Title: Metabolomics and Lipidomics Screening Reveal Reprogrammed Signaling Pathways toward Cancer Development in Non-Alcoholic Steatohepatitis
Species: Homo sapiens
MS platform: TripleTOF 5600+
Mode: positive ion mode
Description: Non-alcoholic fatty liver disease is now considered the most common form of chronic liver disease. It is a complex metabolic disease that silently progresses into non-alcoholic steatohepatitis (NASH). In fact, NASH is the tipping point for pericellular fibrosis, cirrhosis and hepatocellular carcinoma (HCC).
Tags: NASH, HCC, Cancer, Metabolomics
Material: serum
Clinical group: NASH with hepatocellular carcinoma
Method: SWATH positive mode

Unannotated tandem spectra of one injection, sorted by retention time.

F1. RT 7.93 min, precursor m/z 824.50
442.157/0.04
445.252/0.07
540.137/0.03
574.297/0.08
645.332/0.15
646.336/0.06
758.419/0.09
759.416/0.04
759.845/0.08
760.352/0.09
760.845/0.04
761.276/0.06
770.833/0.06
771.339/0.05
771.844/0.03
803.303/0.04
804.278/0.04
808.498/0.03
808.834/0.62
809.337/1.00
809.836/0.73
810.338/0.19
810.841/0.05
818.485/0.05
819.827/0.26
820.329/0.21
820.831/0.11
821.326/0.04

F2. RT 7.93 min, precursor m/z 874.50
752.315/0.42
834.739/0.40
850.804/0.65
851.806/0.39
852.531/0.52
854.521/0.58
855.490/0.45
856.503/0.52
857.782/1.00
858.286/0.85
858.481/0.42
858.790/0.50
859.975/0.40
860.487/0.91
860.784/0.51
861.489/0.71
862.473/0.78
863.486/0.58
864.457/0.99
864.525/0.40
864.941/0.39
865.459/0.63
866.266/0.43
866.478/0.72
866.771/0.45
868.769/0.67
869.275/0.52
869.776/0.46

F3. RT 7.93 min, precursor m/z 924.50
733.837/0.20
808.827/0.18
809.330/0.22
900.997/0.22
901.496/0.29
902.492/0.23
903.526/0.18
905.488/0.98
906.493/1.00
907.541/0.86
908.474/0.35
908.553/0.23
908.960/0.27
909.422/0.19
909.550/0.22
909.973/0.23
910.217/0.21
910.516/0.24
914.511/0.21
915.121/0.21
915.508/0.23
916.527/0.19
919.230/0.17
919.561/0.30
920.578/0.24
921.172/0.20
921.539/0.18
922.505/0.19

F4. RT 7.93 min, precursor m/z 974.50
733.335/0.93
733.830/0.95
734.335/0.49
744.326/0.27
744.821/0.23
752.313/0.30
752.818/0.35
919.577/0.24
950.583/0.34
951.407/1.00
951.559/0.17
951.984/0.24
952.408/0.54
952.484/0.21
953.504/0.37
954.516/0.17
959.547/0.70
960.558/0.36
961.531/0.30
965.565/0.30
966.165/0.23
966.514/0.40
967.193/0.21
967.521/0.23
967.861/0.19
968.201/0.18
971.554/0.61
972.569/0.45

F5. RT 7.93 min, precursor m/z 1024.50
733.339/0.06
733.838/0.05
744.327/0.08
744.824/0.05
745.329/0.03
752.309/0.07
752.818/0.05
773.324/0.03
808.840/0.17
809.338/0.13
809.852/0.06
819.840/0.03
827.820/0.03
1001.554/0.06
1002.543/0.03
1003.530/0.06
1003.573/0.04
1004.543/0.04
1004.595/0.06
1005.539/0.10
1006.539/0.05
1012.580/0.03
1014.581/0.03
1016.565/0.03
1019.555/0.04
1020.521/1.00
1021.520/0.57
1022.524/0.23

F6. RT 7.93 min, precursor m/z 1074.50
744.825/0.30
752.308/0.41
752.823/0.37
808.839/0.91
809.353/0.78
809.841/0.52
819.827/0.50
1034.121/0.29
1052.101/0.29
1055.537/0.38
1055.633/0.50
1056.597/0.96
1057.627/0.89
1058.467/0.76
1058.550/0.31
1059.480/0.53
1060.569/0.45
1060.654/0.89
1061.661/0.59
1062.649/0.47
1064.602/0.44
1065.481/0.80
1066.552/0.35
1070.624/1.00
1071.614/0.72
1072.132/0.38
1072.549/0.61
1072.648/0.62

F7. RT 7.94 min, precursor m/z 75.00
50.016/0.02
51.024/0.02
53.002/0.26
53.038/0.02
55.049/0.04
56.047/0.02
57.060/0.11
59.050/1.00
60.048/0.08
60.077/0.03
61.035/0.16
65.040/0.05
69.043/0.22
70.065/0.06
71.049/0.03
72.082/0.02

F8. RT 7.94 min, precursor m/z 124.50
53.038/0.07
55.054/0.11
58.064/0.75
59.049/0.15
59.070/0.25
65.037/0.23
67.053/0.07
70.065/0.07
72.080/0.12
73.062/0.26
77.037/0.08
79.051/0.06
84.044/0.07
84.956/0.05
86.094/0.09
91.054/0.09
93.060/0.10
94.045/0.07
103.053/0.06
107.055/0.06
109.011/0.12
109.073/0.10
113.107/0.06
114.087/0.07
118.085/1.00
119.085/0.18
121.029/0.18
122.094/0.08

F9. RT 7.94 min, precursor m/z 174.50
59.047/0.23
69.069/0.28
73.062/0.23
77.036/0.25
84.959/0.36
86.095/0.42
91.052/0.26
93.066/0.29
95.082/0.31
105.031/0.31
105.069/0.22
125.094/0.22
130.075/0.37
132.085/0.22
133.066/0.25
135.041/0.50
135.106/0.33
142.123/0.49
143.112/0.27
149.023/1.00
157.086/0.36
161.092/0.24
162.112/0.94
163.038/0.48
163.121/0.29
170.095/0.26
171.100/0.42
172.100/0.24

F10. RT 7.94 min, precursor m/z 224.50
77.040/0.14
93.070/0.24
115.053/0.13
117.067/0.14
119.084/0.13
129.070/0.19
141.001/0.15
142.124/0.27
145.102/0.19
149.024/0.80
159.067/0.29
161.095/0.20
165.054/0.22
173.084/0.20
177.125/0.20
179.097/0.16
188.072/0.14
195.118/0.13
201.161/0.60
202.159/0.21
203.148/0.19
205.157/1.00
206.160/0.16
209.153/0.23
215.126/0.15
217.102/0.15
219.176/0.32
220.181/0.51

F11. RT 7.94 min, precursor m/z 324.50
86.060/0.32
89.059/0.31
98.982/0.28
133.089/0.65
174.998/0.30
175.091/0.33
177.112/0.34
197.931/0.33
199.167/0.78
217.096/0.37
249.126/0.29
251.047/0.44
265.136/0.34
283.171/0.66
289.117/0.63
301.141/1.00
303.067/0.28
303.142/0.56
304.204/0.46
305.145/0.56
305.206/0.32
309.199/0.32
311.205/0.37
313.274/0.37
315.108/0.68
317.108/0.72
319.163/0.43
321.132/0.41

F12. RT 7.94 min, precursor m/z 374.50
73.047/0.15
89.060/0.15
112.896/0.12
129.055/0.15
133.084/0.21
149.024/0.54
150.089/0.12
176.106/0.12
177.113/0.16
199.923/0.19
262.170/0.13
266.999/0.66
268.996/0.12
281.053/0.16
283.053/0.12
287.169/0.13
355.072/1.00
355.190/0.13
356.075/0.29
357.067/0.28
361.145/0.12
363.142/0.26
365.154/0.29
366.162/0.12
367.189/0.13
371.100/0.53
371.225/0.35
372.230/0.17

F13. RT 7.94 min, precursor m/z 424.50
86.061/0.10
89.060/0.14
133.087/0.29
147.066/0.13
149.024/0.11
155.085/0.10
177.114/0.19
207.032/0.15
221.086/0.12
295.108/0.17
369.119/0.10
371.236/0.14
379.228/0.10
385.236/0.10
397.242/0.14
405.184/0.11
406.168/0.10
407.146/0.09
407.183/0.09
409.187/0.31
411.105/0.09
411.147/0.10
411.229/0.22
414.184/0.13
414.338/0.12
415.254/1.00
416.255/0.32
418.753/0.12

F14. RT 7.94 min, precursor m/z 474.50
86.061/0.04
87.045/0.04
89.061/0.23
131.071/0.03
133.087/0.41
134.090/0.03
147.067/0.04
175.100/0.04
177.113/0.22
221.087/0.03
221.138/0.09
265.166/0.07
309.192/0.04
327.205/0.02
341.021/0.07
353.222/0.03
371.226/0.05
415.256/0.08
429.090/0.04
445.122/0.05
445.257/0.06
453.214/0.10
454.289/0.03
455.249/0.07
459.284/1.00
460.289/0.37
461.289/0.08
462.291/0.03

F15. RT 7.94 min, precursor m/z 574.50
89.060/0.06
133.087/0.14
155.072/0.07
173.082/0.03
177.114/0.06
195.123/0.02
199.098/0.03
239.151/0.03
243.124/0.03
261.134/0.04
287.151/0.04
305.163/0.07
331.174/0.03
349.187/0.04
393.215/0.03
455.251/0.05
499.278/0.05
543.303/0.88
544.307/0.38
545.311/0.11
560.330/0.56
561.336/0.32
562.339/0.11
563.339/0.03
565.287/1.00
566.290/0.26
567.288/0.08
570.361/0.04

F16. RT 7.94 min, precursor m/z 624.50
120.081/0.11
284.091/0.10
403.162/0.15
431.156/0.12
445.255/0.33
544.243/0.11
574.294/0.43
586.360/0.09
587.330/0.16
588.367/0.22
594.366/0.10
601.357/0.19
602.377/0.11
603.793/0.94
604.299/1.00
604.797/0.30
605.327/0.26
605.840/0.09
609.312/0.15
610.183/0.18
610.352/0.43
611.358/0.19
613.340/0.09
614.785/0.52
615.284/0.42
615.786/0.10
616.309/0.12
622.771/0.31

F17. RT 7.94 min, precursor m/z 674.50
445.253/0.55
574.297/0.45
641.892/0.48
642.399/0.41
642.903/0.31
645.334/1.00
646.333/0.46
649.386/0.20
649.898/0.28
650.396/0.51
650.900/0.23
651.284/0.28
652.819/0.28
653.321/0.20
653.387/0.20
654.388/0.18
655.407/0.21
660.877/0.26
661.388/0.25
662.386/0.19
664.362/0.19
666.379/0.25
667.406/0.19
668.373/0.18
669.371/0.19

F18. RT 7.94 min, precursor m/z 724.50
175.121/0.09
187.073/0.14
242.081/0.16
359.125/0.08
361.138/0.08
389.133/0.26
445.255/0.56
446.155/0.13
446.257/0.13
543.172/0.13
561.184/0.20
574.298/0.56
575.303/0.20
632.308/0.15
632.809/0.10
645.335/1.00
646.340/0.40
647.339/0.12
686.814/0.11
690.242/0.17
708.252/0.24
709.253/0.10
721.427/0.08

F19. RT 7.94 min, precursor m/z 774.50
445.252/0.03
645.328/0.04
750.394/0.05
751.405/0.03
752.312/0.68
752.817/1.00
753.316/0.65
753.818/0.19
754.321/0.09
755.322/0.13
755.818/0.10
756.315/0.05
758.409/0.06
763.305/0.22
763.807/0.18
764.305/0.11
764.803/0.05
765.335/0.05
766.317/0.06
768.857/0.24
769.356/0.21
769.858/0.13
770.354/0.04
771.323/0.18
771.792/0.11
772.297/0.07
772.364/0.04
772.795/0.04

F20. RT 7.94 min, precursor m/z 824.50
442.155/0.03
445.253/0.08
540.136/0.03
574.297/0.07
645.332/0.14
646.341/0.05
758.418/0.10
759.416/0.04
759.848/0.09
760.348/0.08
760.845/0.03
761.272/0.03
770.837/0.06
771.328/0.05
803.296/0.04
808.492/0.04
808.834/0.77
809.339/1.00
809.838/0.33
810.342/0.16
810.841/0.04
818.475/0.05
819.482/0.03
819.826/0.22
820.327/0.17
820.486/0.03
820.829/0.11
821.331/0.03

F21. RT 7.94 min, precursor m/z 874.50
850.794/0.54
851.326/0.37
852.797/0.29
853.485/0.32
854.472/0.55
854.770/0.39
857.790/0.58
858.298/0.56
858.498/0.52
858.794/0.32
859.322/0.29
859.490/0.38
859.993/0.32
860.486/1.00
860.795/0.30
861.277/0.34
861.497/0.46
861.791/0.29
862.502/0.43
863.515/0.36
864.470/1.00
865.470/0.97
865.772/0.41
866.474/0.51
867.504/0.56
868.767/0.31
869.780/0.39
874.509/0.45

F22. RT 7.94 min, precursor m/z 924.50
808.840/0.20
901.013/0.22
901.477/0.15
902.516/0.24
903.527/0.18
905.480/1.00
906.488/0.62
907.034/0.15
907.467/0.14
907.552/0.52
908.477/0.24
908.582/0.20
908.990/0.17
909.481/0.25
910.509/0.20
914.180/0.17
914.531/0.20
915.462/0.20
915.549/0.16
916.526/0.25
918.511/0.20
919.468/0.17
919.550/0.25
920.575/0.14
921.184/0.20
921.514/0.30
922.172/0.14
922.495/0.16

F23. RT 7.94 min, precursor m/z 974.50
733.334/0.57
733.835/0.55
734.338/0.19
744.329/0.19
752.304/0.15
919.580/0.15
950.582/0.18
951.399/1.00
951.992/0.28
952.405/0.42
952.482/0.43
953.415/0.20
953.513/0.32
953.854/0.24
954.014/0.20
954.195/0.15
954.524/0.18
958.538/0.16
959.560/0.60
960.573/0.30
961.203/0.18
961.538/0.33
967.170/0.19
967.517/0.20
967.855/0.15
968.535/0.19
971.563/0.52
972.569/0.29

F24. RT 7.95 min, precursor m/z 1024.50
733.338/0.05
733.829/0.04
744.319/0.04
752.315/0.06
752.815/0.03
785.280/0.03
808.834/0.13
809.336/0.06
809.841/0.03
810.344/0.03
905.487/0.03
1001.567/0.05
1002.554/0.03
1003.546/0.12
1004.548/0.10
1005.546/0.12
1006.576/0.08
1007.545/0.03
1012.586/0.03
1013.578/0.03
1016.190/0.03
1017.529/0.04
1018.570/0.03
1018.634/0.03
1019.562/0.06
1020.517/1.00
1021.522/0.61
1022.518/0.19

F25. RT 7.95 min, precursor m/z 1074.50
744.329/0.18
752.312/0.20
752.807/0.19
808.830/0.57
809.340/0.30
819.823/0.19
1031.679/0.19
1042.620/0.17
1054.601/0.28
1055.162/0.20
1055.613/0.28
1056.595/0.92
1058.472/0.39
1058.604/0.32
1059.490/0.32
1059.573/0.23
1060.635/0.64
1061.647/0.47
1062.104/0.17
1063.509/0.20
1064.026/0.20
1064.265/0.19
1064.477/0.19
1066.385/0.22
1070.621/1.00
1071.635/0.41
1072.598/0.27
1074.510/0.28

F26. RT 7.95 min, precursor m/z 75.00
51.023/0.02
53.002/0.11
53.039/0.02
55.052/0.04
56.050/0.09
58.866/0.02
59.048/1.00
60.045/0.11
60.081/0.02
61.028/0.12
65.041/0.06
69.043/0.24
70.064/0.05
72.042/0.05
73.065/0.03

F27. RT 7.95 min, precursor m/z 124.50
55.053/0.07
56.048/0.11
58.063/0.72
59.048/0.35
59.071/0.17
60.050/0.08
61.037/0.09
65.038/0.15
70.064/0.10
72.079/0.11
73.064/0.13
77.038/0.12
84.041/0.07
84.079/0.08
85.049/0.06
86.095/0.12
91.053/0.09
93.031/0.07
102.034/0.08
107.072/0.09
109.012/0.07
114.063/0.12
117.066/0.09
118.085/1.00
119.089/0.15
121.025/0.12
121.092/0.08
122.091/0.08

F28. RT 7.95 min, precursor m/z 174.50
73.062/0.20
77.038/0.16
86.094/0.19
103.036/0.19
105.034/0.17
105.066/0.19
115.053/0.20
120.080/0.21
131.084/0.24
135.043/0.27
136.078/0.16
142.121/0.57
143.117/0.20
147.116/0.18
149.024/0.80
149.116/0.18
157.100/0.22
158.096/0.20
160.098/0.17
161.098/0.16
162.111/1.00
163.036/0.35
163.119/0.23
167.068/0.18
169.081/0.25
170.095/0.19
171.095/0.24
172.098/0.28

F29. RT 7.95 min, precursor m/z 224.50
77.038/0.19
79.054/0.15
81.070/0.13
93.072/0.24
105.070/0.14
115.055/0.20
119.086/0.17
121.068/0.13
129.070/0.24
134.059/0.17
142.124/0.37
145.102/0.17
146.063/0.17
147.077/0.16
149.023/0.79
155.074/0.18
159.065/0.23
165.059/0.37
177.054/0.14
177.126/0.14
188.074/0.15
201.162/0.67
205.159/1.00
206.159/0.17
207.026/0.21
214.152/0.14
219.175/0.19
220.183/0.41

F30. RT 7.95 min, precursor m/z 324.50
89.061/0.29
111.115/0.34
127.072/0.34
133.087/0.40
159.078/0.33
173.081/0.40
197.927/0.60
199.166/0.44
207.054/0.28
217.095/0.46
243.156/0.27
261.159/0.42
271.088/0.41
289.118/0.68
301.136/1.00
303.131/0.41
304.208/0.42
305.153/0.44
305.195/0.46
307.168/0.46
311.206/0.52
313.077/0.29
313.281/0.34
315.195/0.31
316.169/0.33
317.119/0.52
319.130/0.35
321.120/0.72
